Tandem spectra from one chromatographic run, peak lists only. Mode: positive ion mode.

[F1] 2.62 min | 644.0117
strong (>30%): 602.027 603.026 644.006
medium (5-30%): 231.934 439.980 518.012 540.937 617.968 622.014 640.998

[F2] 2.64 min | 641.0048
strong (>30%): 602.020
medium (5-30%): 318.994 455.978 538.014 540.008 582.002 582.036 603.026 604.032 641.001

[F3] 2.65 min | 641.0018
strong (>30%): 602.025 603.023
medium (5-30%): 301.216 453.985 503.193 582.022 599.958 641.000
weak (<5%): 377.005 436.770

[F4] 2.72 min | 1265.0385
strong (>30%): 644.007
medium (5-30%): 226.955 301.198 308.894 585.742 644.069 645.010 646.024 1069.380 1115.843

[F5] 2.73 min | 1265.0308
strong (>30%): 644.007
medium (5-30%): 324.959 429.088 593.358 633.551 643.883 645.016 648.707 936.851 1189.889

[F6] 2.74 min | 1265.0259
strong (>30%): 644.007
medium (5-30%): 132.987 617.531 622.010 644.116 768.194 981.397 1087.288 1094.436 1200.793

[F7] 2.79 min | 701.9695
strong (>30%): 644.011
medium (5-30%): 474.742 476.774 540.024 602.017 618.928 639.974 645.023 680.986 697.969

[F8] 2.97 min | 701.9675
strong (>30%): 602.022 644.011 645.004
medium (5-30%): 292.000 309.943 316.240 337.878 451.813 660.007 695.995

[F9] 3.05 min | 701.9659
strong (>30%): 644.020
medium (5-30%): 297.974 359.025 360.858 428.770 442.826 602.015 640.957 679.969 695.954

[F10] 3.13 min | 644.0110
strong (>30%): 602.021 644.013
medium (5-30%): 146.021 176.065 280.977 518.004 582.044 603.033 639.967 640.009

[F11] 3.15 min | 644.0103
strong (>30%): 602.026 644.013
medium (5-30%): 393.967 395.953 518.000 603.033 604.023 622.028 637.984 639.973

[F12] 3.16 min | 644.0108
strong (>30%): 602.024 644.018
medium (5-30%): 287.948 393.950 415.962 519.995 564.059 583.013 603.028 619.962

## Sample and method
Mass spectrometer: maXis
This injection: run type: blank; method: C18 UHPLC, maXis Q-TOF ESI
Title: 20180213 NSF FGA metadata MassIVE
MassIVE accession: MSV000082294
